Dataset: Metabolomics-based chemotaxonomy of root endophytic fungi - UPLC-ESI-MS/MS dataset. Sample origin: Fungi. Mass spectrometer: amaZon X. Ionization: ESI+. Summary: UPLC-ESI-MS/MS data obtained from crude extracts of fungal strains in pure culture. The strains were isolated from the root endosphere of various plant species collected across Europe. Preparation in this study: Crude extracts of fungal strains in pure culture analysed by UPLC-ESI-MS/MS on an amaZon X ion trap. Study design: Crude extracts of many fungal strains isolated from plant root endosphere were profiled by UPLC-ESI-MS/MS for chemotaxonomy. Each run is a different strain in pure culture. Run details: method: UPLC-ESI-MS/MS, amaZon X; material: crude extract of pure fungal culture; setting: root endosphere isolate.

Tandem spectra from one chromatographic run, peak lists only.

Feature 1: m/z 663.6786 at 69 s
336.048 Th / 6
439.059 Th / 6
455.397 Th / 6
469.053 Th / 7
479.178 Th / 6
496.257 Th / 8
497.214 Th / 7
502.508 Th / 8
551.237 Th / 90
552.209 Th / 38
553.272 Th / 6
561.022 Th / 5
598.960 Th / 5
604.147 Th / 5
607.282 Th / 100
608.346 Th / 18
609.366 Th / 14
614.303 Th / 8
618.161 Th / 10
632.360 Th / 17
632.659 Th / 6
640.340 Th / 7
642.491 Th / 7
645.524 Th / 8
647.000 Th / 7
651.991 Th / 8
653.991 Th / 9
661.647 Th / 7

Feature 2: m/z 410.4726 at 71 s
134.115 Th / 16
135.084 Th / 9
162.062 Th / 29
162.201 Th / 14
176.209 Th / 19
190.012 Th / 35
212.085 Th / 9
257.147 Th / 13
283.130 Th / 100
284.164 Th / 36
289.101 Th / 20
296.119 Th / 17
312.053 Th / 9
329.961 Th / 14
334.367 Th / 8
344.370 Th / 9
361.022 Th / 11
370.709 Th / 12
371.148 Th / 8
374.244 Th / 9
375.053 Th / 11
377.991 Th / 28
378.194 Th / 7
387.928 Th / 8
392.087 Th / 21
393.001 Th / 15
393.772 Th / 6
405.866 Th / 25

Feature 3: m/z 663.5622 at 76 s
452.111 Th / 32
453.300 Th / 28
454.022 Th / 32
474.463 Th / 16
483.022 Th / 10
495.211 Th / 43
520.179 Th / 16
539.022 Th / 14
549.392 Th / 13
550.524 Th / 13
551.323 Th / 100
552.287 Th / 42
559.740 Th / 19
564.304 Th / 13
590.398 Th / 15
592.772 Th / 17
606.768 Th / 20
607.341 Th / 98
608.291 Th / 39
615.402 Th / 19
618.303 Th / 15
619.897 Th / 13
621.307 Th / 20
624.045 Th / 12
625.974 Th / 24
626.412 Th / 18
626.928 Th / 15
628.893 Th / 16

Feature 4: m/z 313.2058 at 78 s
137.084 Th / 41
212.116 Th / 100
213.021 Th / 57
214.079 Th / 6
237.239 Th / 20
238.924 Th / 5
253.085 Th / 37
257.303 Th / 11
294.018 Th / 7
294.989 Th / 11
295.184 Th / 25
296.022 Th / 28
296.368 Th / 36
310.834 Th / 15

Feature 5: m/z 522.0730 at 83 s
248.916 Th / 20
255.039 Th / 20
267.095 Th / 37
267.914 Th / 18
315.358 Th / 22
329.929 Th / 48
330.209 Th / 40
331.145 Th / 61
331.782 Th / 44
334.190 Th / 26
339.103 Th / 26
348.266 Th / 24
348.800 Th / 27
349.266 Th / 39
349.810 Th / 49
351.854 Th / 25
360.093 Th / 32
400.887 Th / 20
423.007 Th / 38
439.019 Th / 33
456.318 Th / 20
456.979 Th / 100
458.049 Th / 45
459.051 Th / 24
474.870 Th / 23
476.070 Th / 38
476.988 Th / 29
487.098 Th / 75

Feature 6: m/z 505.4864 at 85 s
249.030 Th / 35
250.002 Th / 25
266.906 Th / 33
278.066 Th / 31
294.959 Th / 20
296.993 Th / 22
312.920 Th / 27
313.868 Th / 26
314.131 Th / 37
314.902 Th / 100
315.384 Th / 66
315.695 Th / 36
315.976 Th / 27
316.971 Th / 30
317.272 Th / 22
317.897 Th / 38
331.151 Th / 22
331.945 Th / 22
332.227 Th / 24
332.717 Th / 26
333.828 Th / 20
339.929 Th / 59
340.343 Th / 53
407.082 Th / 20
470.007 Th / 27
484.928 Th / 32
485.826 Th / 22
490.986 Th / 20

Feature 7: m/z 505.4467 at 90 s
248.836 Th / 60
250.928 Th / 35
266.965 Th / 40
276.841 Th / 28
278.062 Th / 47
296.082 Th / 48
312.895 Th / 70
313.745 Th / 54
314.738 Th / 100
316.346 Th / 27
316.949 Th / 56
330.877 Th / 30
332.906 Th / 39
333.271 Th / 35
340.098 Th / 41
390.215 Th / 36
425.109 Th / 34
426.371 Th / 32
438.928 Th / 27
440.022 Th / 48
441.075 Th / 69
442.429 Th / 30
445.244 Th / 42
459.552 Th / 77
485.965 Th / 32
488.337 Th / 31
489.207 Th / 26
492.336 Th / 28

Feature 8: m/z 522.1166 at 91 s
249.139 Th / 45
267.702 Th / 39
311.051 Th / 65
312.867 Th / 58
315.935 Th / 56
330.858 Th / 75
332.143 Th / 34
340.866 Th / 41
348.911 Th / 100
349.782 Th / 61
350.211 Th / 57
351.797 Th / 52
361.051 Th / 36
393.130 Th / 79
398.928 Th / 54
415.428 Th / 60
418.210 Th / 33
423.960 Th / 38
455.428 Th / 34
460.875 Th / 61
474.903 Th / 42
475.247 Th / 41
476.893 Th / 36
484.044 Th / 52
484.995 Th / 44
487.145 Th / 78
487.959 Th / 33
505.042 Th / 58

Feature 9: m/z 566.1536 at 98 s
240.255 Th / 16
294.366 Th / 25
309.240 Th / 34
336.127 Th / 32
341.053 Th / 21
375.292 Th / 33
378.459 Th / 30
437.740 Th / 27
456.917 Th / 22
458.303 Th / 27
471.991 Th / 35
488.762 Th / 24
491.312 Th / 38
502.974 Th / 73
503.298 Th / 25
504.272 Th / 19
518.991 Th / 60
522.898 Th / 35
523.159 Th / 15
524.254 Th / 78
529.209 Th / 18
529.914 Th / 27
542.741 Th / 24
544.490 Th / 20
545.460 Th / 100
547.033 Th / 47
548.888 Th / 20
560.741 Th / 17

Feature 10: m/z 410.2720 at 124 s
134.144 Th / 11
157.156 Th / 7
161.928 Th / 10
162.123 Th / 27
176.897 Th / 8
179.147 Th / 6
189.984 Th / 45
203.053 Th / 7
213.139 Th / 8
232.834 Th / 8
277.084 Th / 19
283.136 Th / 100
284.211 Th / 6
288.148 Th / 8
288.726 Th / 16
289.093 Th / 17
341.398 Th / 7
347.084 Th / 9
349.917 Th / 12
363.272 Th / 8
363.804 Th / 11
367.334 Th / 8
368.303 Th / 6
373.777 Th / 7
376.929 Th / 9
389.247 Th / 8
391.116 Th / 7
393.115 Th / 14

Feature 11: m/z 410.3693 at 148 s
148.085 Th / 9
151.991 Th / 11
162.106 Th / 47
190.031 Th / 90
213.053 Th / 19
283.196 Th / 100
284.269 Th / 33
288.803 Th / 30
289.118 Th / 23
290.061 Th / 49
298.053 Th / 26
310.936 Th / 25
316.804 Th / 12
346.283 Th / 16
349.178 Th / 39
358.397 Th / 48
363.241 Th / 9
364.866 Th / 25
368.116 Th / 28
373.053 Th / 27
373.897 Th / 11
383.769 Th / 51
389.678 Th / 12
390.054 Th / 18
391.396 Th / 12
391.990 Th / 9
393.157 Th / 61
404.395 Th / 8

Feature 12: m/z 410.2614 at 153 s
134.178 Th / 13
162.043 Th / 100
173.178 Th / 19
189.954 Th / 66
190.159 Th / 4
212.925 Th / 2
217.115 Th / 14
253.022 Th / 13
270.016 Th / 4
283.105 Th / 92
284.091 Th / 59
289.108 Th / 35
289.241 Th / 16
312.086 Th / 6
320.772 Th / 20
330.897 Th / 11
332.114 Th / 5
344.815 Th / 23
347.084 Th / 13
363.973 Th / 44
368.395 Th / 7
368.703 Th / 19
387.022 Th / 28
390.177 Th / 7
393.678 Th / 11
404.334 Th / 17

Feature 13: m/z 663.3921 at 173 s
307.116 Th / 14
348.991 Th / 15
382.053 Th / 11
434.894 Th / 11
495.240 Th / 31
496.226 Th / 36
549.960 Th / 14
550.371 Th / 20
551.273 Th / 100
552.166 Th / 34
552.408 Th / 10
554.741 Th / 17
564.022 Th / 11
588.616 Th / 11
590.834 Th / 20
591.865 Th / 11
594.397 Th / 13
594.865 Th / 10
598.369 Th / 12
599.773 Th / 10
602.053 Th / 11
604.209 Th / 16
607.271 Th / 79
608.277 Th / 37
608.475 Th / 12
612.491 Th / 14
616.870 Th / 14
619.272 Th / 16

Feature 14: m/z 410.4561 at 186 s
124.053 Th / 11
134.019 Th / 10
162.100 Th / 39
175.021 Th / 11
189.994 Th / 92
191.213 Th / 17
212.991 Th / 7
269.204 Th / 5
271.929 Th / 39
280.021 Th / 9
283.160 Th / 100
284.002 Th / 12
288.272 Th / 9
288.936 Th / 11
289.860 Th / 12
290.158 Th / 25
316.022 Th / 23
317.209 Th / 5
348.835 Th / 10
350.088 Th / 7
353.085 Th / 16
366.209 Th / 10
370.179 Th / 22
370.446 Th / 20
375.209 Th / 19
379.272 Th / 8
393.301 Th / 42
395.084 Th / 10

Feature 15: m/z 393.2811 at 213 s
185.053 Th / 48
227.053 Th / 70
243.209 Th / 36
246.022 Th / 98
253.238 Th / 61
257.022 Th / 49
268.171 Th / 63
269.085 Th / 98
270.147 Th / 43
276.022 Th / 70
277.115 Th / 53
278.772 Th / 28
297.303 Th / 32
299.983 Th / 69
300.990 Th / 30
306.084 Th / 53
323.146 Th / 32
339.995 Th / 68
346.242 Th / 40
347.085 Th / 37
353.897 Th / 61
358.991 Th / 64
361.866 Th / 63
363.084 Th / 90
366.099 Th / 40
375.022 Th / 100
375.218 Th / 57
377.129 Th / 36

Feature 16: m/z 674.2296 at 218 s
227.041 Th / 3
244.090 Th / 45
245.030 Th / 5
292.084 Th / 3
388.076 Th / 3
396.678 Th / 3
431.116 Th / 3
433.334 Th / 4
440.834 Th / 6
504.190 Th / 100
505.132 Th / 18
534.897 Th / 3
543.102 Th / 2
574.857 Th / 7
576.241 Th / 4
597.460 Th / 6
602.053 Th / 4
611.897 Th / 3
635.377 Th / 3
636.943 Th / 5
637.616 Th / 3
638.130 Th / 2
639.048 Th / 2
654.248 Th / 5
654.987 Th / 4
656.362 Th / 4
657.198 Th / 6
672.651 Th / 5

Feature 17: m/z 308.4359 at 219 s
151.020 Th / 10
157.021 Th / 15
179.987 Th / 3
197.017 Th / 5
224.116 Th / 44
250.959 Th / 35
264.084 Th / 34
267.078 Th / 5
272.017 Th / 3
279.068 Th / 100
287.116 Th / 30

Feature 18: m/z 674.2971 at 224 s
244.108 Th / 37
245.140 Th / 2
261.025 Th / 4
324.055 Th / 3
332.148 Th / 3
336.064 Th / 3
431.113 Th / 2
504.150 Th / 100
505.134 Th / 20
505.772 Th / 3
506.272 Th / 4
539.402 Th / 4
556.678 Th / 4
565.053 Th / 3
566.681 Th / 4
570.599 Th / 2
576.053 Th / 2
624.336 Th / 6
636.272 Th / 3
636.993 Th / 4
637.889 Th / 5
647.022 Th / 3
654.990 Th / 4
655.215 Th / 5
656.116 Th / 2
656.344 Th / 2
657.053 Th / 7
657.618 Th / 4

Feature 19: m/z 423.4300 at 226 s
210.960 Th / 24
222.970 Th / 62
245.053 Th / 44
258.991 Th / 34
274.835 Th / 23
289.100 Th / 43
297.991 Th / 72
310.162 Th / 81
326.048 Th / 20
335.147 Th / 26
342.022 Th / 18
359.305 Th / 40
361.053 Th / 100
366.147 Th / 33
375.428 Th / 25
376.959 Th / 24
378.053 Th / 26
385.127 Th / 95
386.143 Th / 48
387.141 Th / 73
396.117 Th / 26
399.903 Th / 37
401.991 Th / 19
404.072 Th / 37
405.144 Th / 68
407.053 Th / 23
414.899 Th / 48
416.834 Th / 35

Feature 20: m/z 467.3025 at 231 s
193.178 Th / 20
201.178 Th / 21
215.002 Th / 23
216.897 Th / 21
231.022 Th / 14
268.933 Th / 18
321.053 Th / 25
334.132 Th / 29
334.951 Th / 15
356.148 Th / 20
374.030 Th / 47
388.303 Th / 54
406.932 Th / 17
407.123 Th / 22
407.340 Th / 48
412.928 Th / 22
422.237 Th / 24
423.166 Th / 100
424.865 Th / 30
427.053 Th / 15
440.209 Th / 24
441.397 Th / 17
443.428 Th / 36
447.835 Th / 24
448.493 Th / 25
449.053 Th / 16
450.141 Th / 34
451.112 Th / 82

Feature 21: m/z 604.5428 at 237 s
197.085 Th / 6
200.998 Th / 2
227.144 Th / 3
261.074 Th / 5
326.113 Th / 10
327.053 Th / 3
342.130 Th / 7
344.148 Th / 3
360.132 Th / 14
372.052 Th / 2
418.056 Th / 2
441.210 Th / 3
443.068 Th / 2
461.186 Th / 22
462.096 Th / 4
489.176 Th / 100
490.153 Th / 28
491.122 Th / 6
507.285 Th / 4
585.491 Th / 2
586.134 Th / 3
587.053 Th / 2

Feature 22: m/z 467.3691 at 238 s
172.866 Th / 22
182.053 Th / 18
203.053 Th / 27
205.115 Th / 19
211.053 Th / 35
243.990 Th / 16
251.046 Th / 29
272.952 Th / 32
307.121 Th / 59
318.303 Th / 21
334.209 Th / 18
352.678 Th / 23
368.022 Th / 24
375.961 Th / 17
381.084 Th / 17
407.001 Th / 27
408.272 Th / 16
428.710 Th / 34
429.773 Th / 19
432.866 Th / 18
439.255 Th / 92
448.116 Th / 33
449.157 Th / 100
449.775 Th / 29
450.172 Th / 41
451.125 Th / 17
458.116 Th / 22
460.178 Th / 54

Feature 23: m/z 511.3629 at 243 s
212.979 Th / 15
289.021 Th / 8
301.061 Th / 13
303.022 Th / 9
312.125 Th / 21
324.053 Th / 8
361.216 Th / 13
363.239 Th / 12
372.178 Th / 12
378.053 Th / 8
379.133 Th / 14
405.968 Th / 9
413.994 Th / 9
423.058 Th / 10
424.234 Th / 7
448.869 Th / 12
450.220 Th / 26
452.416 Th / 23
467.225 Th / 100
468.228 Th / 10
473.678 Th / 11
480.491 Th / 17
492.151 Th / 30
492.901 Th / 8
493.189 Th / 22
494.097 Th / 19
495.138 Th / 13
498.772 Th / 11

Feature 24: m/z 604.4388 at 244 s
185.113 Th / 14
226.987 Th / 28
321.059 Th / 13
326.033 Th / 25
335.083 Th / 15
353.398 Th / 14
359.966 Th / 21
360.116 Th / 13
372.209 Th / 13
439.897 Th / 12
440.835 Th / 11
461.021 Th / 30
462.257 Th / 11
473.051 Th / 18
489.130 Th / 100
490.189 Th / 27
507.027 Th / 27
507.184 Th / 13
528.866 Th / 11
550.336 Th / 14
559.189 Th / 21
561.132 Th / 25
561.350 Th / 18
566.905 Th / 12
567.480 Th / 16
585.117 Th / 18
586.081 Th / 26
594.616 Th / 12

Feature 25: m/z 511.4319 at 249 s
184.022 Th / 19
197.834 Th / 37
240.043 Th / 32
241.143 Th / 34
242.803 Th / 38
259.015 Th / 28
295.084 Th / 22
338.210 Th / 19
361.155 Th / 20
366.991 Th / 21
375.148 Th / 25
425.141 Th / 34
428.710 Th / 22
443.022 Th / 19
447.153 Th / 18
460.834 Th / 23
465.185 Th / 20
465.449 Th / 25
467.112 Th / 27
468.175 Th / 26
471.059 Th / 21
492.126 Th / 79
492.469 Th / 23
493.177 Th / 100
493.963 Th / 32
494.128 Th / 23
495.186 Th / 51
503.053 Th / 48

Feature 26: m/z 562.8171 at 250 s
291.087 Th / 53
292.153 Th / 7
293.121 Th / 100
294.093 Th / 17
294.209 Th / 3
295.041 Th / 13
353.000 Th / 3
354.066 Th / 8
407.751 Th / 2
527.236 Th / 3

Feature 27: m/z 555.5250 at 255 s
289.115 Th / 3
291.155 Th / 3
421.187 Th / 3
421.755 Th / 5
422.203 Th / 100
422.699 Th / 40
423.172 Th / 17
511.242 Th / 4

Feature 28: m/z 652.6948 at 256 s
227.100 Th / 4
244.107 Th / 84
245.121 Th / 11
381.182 Th / 2
386.044 Th / 5
409.219 Th / 10
410.231 Th / 2
440.182 Th / 100
441.167 Th / 17
506.329 Th / 3
555.141 Th / 3
573.110 Th / 3
589.131 Th / 2
590.109 Th / 3
591.164 Th / 19

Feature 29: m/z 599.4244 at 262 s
318.147 Th / 9
328.116 Th / 9
331.119 Th / 15
332.168 Th / 7
347.112 Th / 19
405.099 Th / 9
407.085 Th / 8
449.294 Th / 8
461.147 Th / 12
467.344 Th / 16
492.147 Th / 8
493.261 Th / 18
511.136 Th / 8
511.383 Th / 9
519.085 Th / 15
530.286 Th / 8
537.115 Th / 33
542.135 Th / 16
545.816 Th / 7
555.214 Th / 100
556.283 Th / 16
562.278 Th / 27
565.024 Th / 8
581.218 Th / 9
581.494 Th / 8
581.809 Th / 9
583.210 Th / 8
597.550 Th / 24

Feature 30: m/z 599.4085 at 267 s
290.803 Th / 12
331.089 Th / 30
382.868 Th / 21
409.785 Th / 16
449.131 Th / 18
463.724 Th / 30
465.104 Th / 18
467.220 Th / 17
493.317 Th / 12
506.295 Th / 11
511.200 Th / 16
535.338 Th / 17
537.147 Th / 27
538.268 Th / 17
552.072 Th / 45
553.008 Th / 25
555.152 Th / 34
559.004 Th / 12
560.204 Th / 85
561.166 Th / 47
561.377 Th / 19
562.247 Th / 100
563.120 Th / 45
563.458 Th / 15
564.189 Th / 26
566.947 Th / 22
580.068 Th / 14
581.164 Th / 27

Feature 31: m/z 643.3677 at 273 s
371.989 Th / 99
373.143 Th / 100
374.091 Th / 69
375.167 Th / 100
389.138 Th / 40
392.303 Th / 28
396.426 Th / 25
407.180 Th / 18
420.241 Th / 22
467.242 Th / 34
472.237 Th / 45
507.088 Th / 23
509.121 Th / 20
511.197 Th / 29
519.104 Th / 42
520.022 Th / 21
537.221 Th / 21
543.178 Th / 35
579.102 Th / 58
580.192 Th / 22
581.235 Th / 23
590.034 Th / 23
593.897 Th / 19
597.188 Th / 24
599.260 Th / 90
606.990 Th / 34
624.090 Th / 49
625.227 Th / 52

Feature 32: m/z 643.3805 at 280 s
371.988 Th / 38
372.965 Th / 53
373.187 Th / 24
374.082 Th / 43
375.131 Th / 39
385.084 Th / 35
427.334 Th / 25
427.849 Th / 26
429.305 Th / 31
436.258 Th / 47
447.144 Th / 100
472.135 Th / 45
519.617 Th / 28
525.180 Th / 29
538.085 Th / 45
563.049 Th / 31
579.233 Th / 33
584.991 Th / 28
597.029 Th / 38
598.130 Th / 38
599.200 Th / 79
599.869 Th / 26
600.302 Th / 29
601.301 Th / 30
605.836 Th / 42
624.055 Th / 26
625.983 Th / 31
626.301 Th / 69

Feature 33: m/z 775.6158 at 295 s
506.094 Th / 15
507.057 Th / 100
508.119 Th / 31
525.146 Th / 24
526.041 Th / 20
581.189 Th / 18
585.234 Th / 19
676.059 Th / 14
683.923 Th / 15
708.995 Th / 17
711.973 Th / 19
713.146 Th / 31
730.056 Th / 26
731.391 Th / 24
732.338 Th / 20
733.115 Th / 17
736.132 Th / 17
737.106 Th / 19
737.447 Th / 14
737.998 Th / 43
739.049 Th / 39
740.083 Th / 20
754.820 Th / 15
756.438 Th / 14
757.242 Th / 22
758.382 Th / 35
759.336 Th / 14
773.317 Th / 18

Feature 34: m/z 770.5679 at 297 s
283.079 Th / 9
371.178 Th / 9
442.217 Th / 11
495.182 Th / 9
501.123 Th / 27
502.041 Th / 16
516.082 Th / 18
518.202 Th / 17
519.030 Th / 9
540.351 Th / 12
541.056 Th / 9
644.134 Th / 13
651.121 Th / 10
679.083 Th / 9
687.124 Th / 9
707.144 Th / 24
724.074 Th / 30
724.885 Th / 23
725.108 Th / 9
725.409 Th / 12
733.029 Th / 13
734.057 Th / 34
735.206 Th / 11
750.327 Th / 16
752.297 Th / 11
752.606 Th / 12
753.368 Th / 100
754.309 Th / 33

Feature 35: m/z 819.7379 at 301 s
331.022 Th / 37
532.975 Th / 39
552.193 Th / 47
567.099 Th / 36
567.278 Th / 36
569.148 Th / 100
607.278 Th / 62
656.459 Th / 35
658.991 Th / 36
682.374 Th / 40
685.241 Th / 44
693.116 Th / 38
707.897 Th / 38
728.866 Th / 36
737.251 Th / 52
739.042 Th / 50
755.974 Th / 34
758.446 Th / 43
771.036 Th / 36
772.850 Th / 57
774.202 Th / 42
774.977 Th / 34
775.383 Th / 69
782.239 Th / 37
784.093 Th / 95
801.208 Th / 78
802.318 Th / 40
808.118 Th / 39

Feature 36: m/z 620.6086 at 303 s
307.033 Th / 11
354.118 Th / 13
360.154 Th / 8
368.887 Th / 10
370.047 Th / 100
371.057 Th / 25
372.079 Th / 32
388.354 Th / 10
390.376 Th / 18
393.293 Th / 10
394.736 Th / 9
396.859 Th / 9
427.048 Th / 18
429.433 Th / 8
459.104 Th / 8
487.042 Th / 10
509.039 Th / 9
538.049 Th / 8
556.136 Th / 13
557.115 Th / 14
559.216 Th / 8
561.201 Th / 13
574.132 Th / 8
577.273 Th / 8
583.092 Th / 8
601.231 Th / 29
601.988 Th / 8
602.225 Th / 9

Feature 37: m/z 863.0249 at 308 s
251.179 Th / 3
372.284 Th / 16
373.292 Th / 5
390.269 Th / 35
391.240 Th / 4
408.264 Th / 41
409.318 Th / 10
410.288 Th / 5
570.287 Th / 7
611.148 Th / 3
698.296 Th / 3
699.314 Th / 2
716.354 Th / 100
717.341 Th / 39
718.260 Th / 4
718.466 Th / 2
729.616 Th / 3
770.053 Th / 3
779.460 Th / 2
799.000 Th / 2
823.775 Th / 2
824.003 Th / 2
824.483 Th / 2
824.769 Th / 4
825.422 Th / 2
844.404 Th / 64
845.439 Th / 31
846.374 Th / 9

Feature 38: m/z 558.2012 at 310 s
261.834 Th / 7
263.088 Th / 7
273.035 Th / 15
289.027 Th / 13
291.086 Th / 14
307.080 Th / 19
309.126 Th / 18
339.165 Th / 8
360.141 Th / 100
361.155 Th / 28
421.930 Th / 9
425.122 Th / 8
428.651 Th / 8
437.166 Th / 7
494.093 Th / 9
501.084 Th / 8
509.194 Th / 7
513.145 Th / 8
519.147 Th / 9
521.107 Th / 11
523.115 Th / 12
524.151 Th / 21
529.111 Th / 9
539.163 Th / 10
540.090 Th / 16
540.523 Th / 8
541.230 Th / 10
542.122 Th / 9

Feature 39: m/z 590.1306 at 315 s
177.145 Th / 66
298.076 Th / 21
337.107 Th / 100
338.090 Th / 71
339.094 Th / 24
355.051 Th / 26
356.054 Th / 40
356.661 Th / 24
357.077 Th / 36
357.812 Th / 37
359.703 Th / 24
361.922 Th / 18
368.372 Th / 23
373.964 Th / 18
375.095 Th / 28
376.348 Th / 21
377.070 Th / 17
388.046 Th / 25
388.837 Th / 32
389.166 Th / 68
389.402 Th / 20
409.781 Th / 17
463.127 Th / 29
560.171 Th / 97
561.229 Th / 30
570.235 Th / 30
572.227 Th / 81
573.386 Th / 17

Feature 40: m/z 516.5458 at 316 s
177.150 Th / 88
178.137 Th / 11
235.173 Th / 100
236.183 Th / 17
253.149 Th / 46
254.161 Th / 10
372.212 Th / 9
381.264 Th / 22
381.713 Th / 12
382.242 Th / 10
390.251 Th / 36
390.747 Th / 15
391.273 Th / 11
391.676 Th / 6
399.185 Th / 6
401.083 Th / 7
402.203 Th / 7
403.094 Th / 6
405.478 Th / 8
473.215 Th / 6
491.247 Th / 25
492.302 Th / 20
493.258 Th / 9
507.305 Th / 11
509.216 Th / 21
510.210 Th / 12
511.143 Th / 10
511.984 Th / 6

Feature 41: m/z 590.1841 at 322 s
177.144 Th / 4
291.207 Th / 3
309.189 Th / 3
336.145 Th / 3
337.116 Th / 100
338.126 Th / 27
339.120 Th / 10
354.044 Th / 6
355.002 Th / 4
356.032 Th / 5
356.962 Th / 7
357.300 Th / 3
358.013 Th / 7
358.893 Th / 6
359.753 Th / 2
360.719 Th / 3
364.784 Th / 2
368.836 Th / 3
377.161 Th / 2
388.670 Th / 7
389.049 Th / 10
389.362 Th / 6
389.789 Th / 5
465.136 Th / 3
560.206 Th / 14
561.142 Th / 4
572.196 Th / 8
573.229 Th / 4

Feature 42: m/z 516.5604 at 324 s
177.153 Th / 50
235.190 Th / 100
236.230 Th / 14
253.160 Th / 49
254.187 Th / 5
352.227 Th / 6
352.703 Th / 7
372.274 Th / 10
372.705 Th / 7
373.276 Th / 5
381.263 Th / 29
381.755 Th / 14
382.189 Th / 11
389.228 Th / 29
389.742 Th / 14
390.206 Th / 45
390.702 Th / 25
391.209 Th / 15
401.714 Th / 5
402.381 Th / 6
403.189 Th / 5
473.235 Th / 5
491.264 Th / 22
492.257 Th / 14
493.208 Th / 8
509.255 Th / 11
510.232 Th / 10
511.201 Th / 7

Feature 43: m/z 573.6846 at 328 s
177.095 Th / 13
263.008 Th / 8
295.037 Th / 6
320.175 Th / 7
321.099 Th / 100
322.111 Th / 60
323.087 Th / 21
339.105 Th / 14
340.057 Th / 7
340.347 Th / 9
342.007 Th / 7
342.685 Th / 14
346.242 Th / 8
349.381 Th / 8
358.421 Th / 6
370.338 Th / 9
370.746 Th / 7
390.209 Th / 17
391.203 Th / 8
414.297 Th / 18
447.125 Th / 7
448.261 Th / 25
474.327 Th / 10
509.166 Th / 10
527.275 Th / 12
529.324 Th / 7
536.618 Th / 7
555.222 Th / 12

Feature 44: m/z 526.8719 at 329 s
229.085 Th / 3
243.090 Th / 2
273.102 Th / 14
275.088 Th / 100
276.076 Th / 13
317.385 Th / 4
398.706 Th / 3
399.063 Th / 3
399.233 Th / 3
399.689 Th / 2
508.062 Th / 3
510.235 Th / 3
516.703 Th / 4
525.244 Th / 3

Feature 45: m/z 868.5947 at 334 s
378.283 Th / 14
379.301 Th / 3
396.347 Th / 4
414.316 Th / 27
415.324 Th / 8
576.384 Th / 3
614.210 Th / 2
720.406 Th / 5
721.446 Th / 4
722.387 Th / 100
723.352 Th / 43
724.374 Th / 11
850.486 Th / 20
851.486 Th / 8
866.492 Th / 11

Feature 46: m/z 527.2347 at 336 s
275.148 Th / 100
276.132 Th / 11
398.212 Th / 2
399.207 Th / 7
399.784 Th / 3
400.226 Th / 18
400.707 Th / 6
401.191 Th / 9
401.696 Th / 3

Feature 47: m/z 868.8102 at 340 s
378.317 Th / 8
396.138 Th / 2
396.354 Th / 7
397.294 Th / 3
398.362 Th / 3
412.301 Th / 5
414.304 Th / 31
415.339 Th / 7
576.343 Th / 2
704.349 Th / 4
720.342 Th / 6
721.388 Th / 7
722.415 Th / 100
723.417 Th / 32
724.380 Th / 28
827.557 Th / 2
848.308 Th / 2
848.534 Th / 2
849.300 Th / 2
850.447 Th / 80
851.428 Th / 35
852.423 Th / 12
864.413 Th / 2
866.440 Th / 65

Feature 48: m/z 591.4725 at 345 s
322.075 Th / 23
335.971 Th / 29
338.078 Th / 25
356.093 Th / 25
357.328 Th / 33
357.767 Th / 25
358.220 Th / 36
359.854 Th / 26
428.211 Th / 20
459.249 Th / 20
527.120 Th / 22
529.274 Th / 44
530.316 Th / 20
537.139 Th / 24
543.977 Th / 38
545.108 Th / 22
546.143 Th / 43
554.995 Th / 22
555.257 Th / 39
556.146 Th / 19
557.139 Th / 27
561.204 Th / 26
572.208 Th / 100
573.241 Th / 76
574.187 Th / 84
575.266 Th / 78
582.468 Th / 21
587.957 Th / 25

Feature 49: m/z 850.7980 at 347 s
364.295 Th / 29
365.296 Th / 11
378.311 Th / 9
379.320 Th / 18
380.291 Th / 18
396.322 Th / 24
397.295 Th / 7
398.289 Th / 3
450.179 Th / 2
558.316 Th / 3
704.366 Th / 100
705.372 Th / 40
706.392 Th / 23
812.055 Th / 2
812.985 Th / 3
815.272 Th / 3
848.430 Th / 4

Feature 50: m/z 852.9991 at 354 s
366.318 Th / 2
398.314 Th / 28
560.390 Th / 5
706.404 Th / 100
707.375 Th / 52
708.371 Th / 17

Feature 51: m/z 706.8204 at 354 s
380.303 Th / 3
398.305 Th / 71
399.342 Th / 21
400.308 Th / 4
560.356 Th / 100
560.794 Th / 3
561.338 Th / 35
562.409 Th / 8
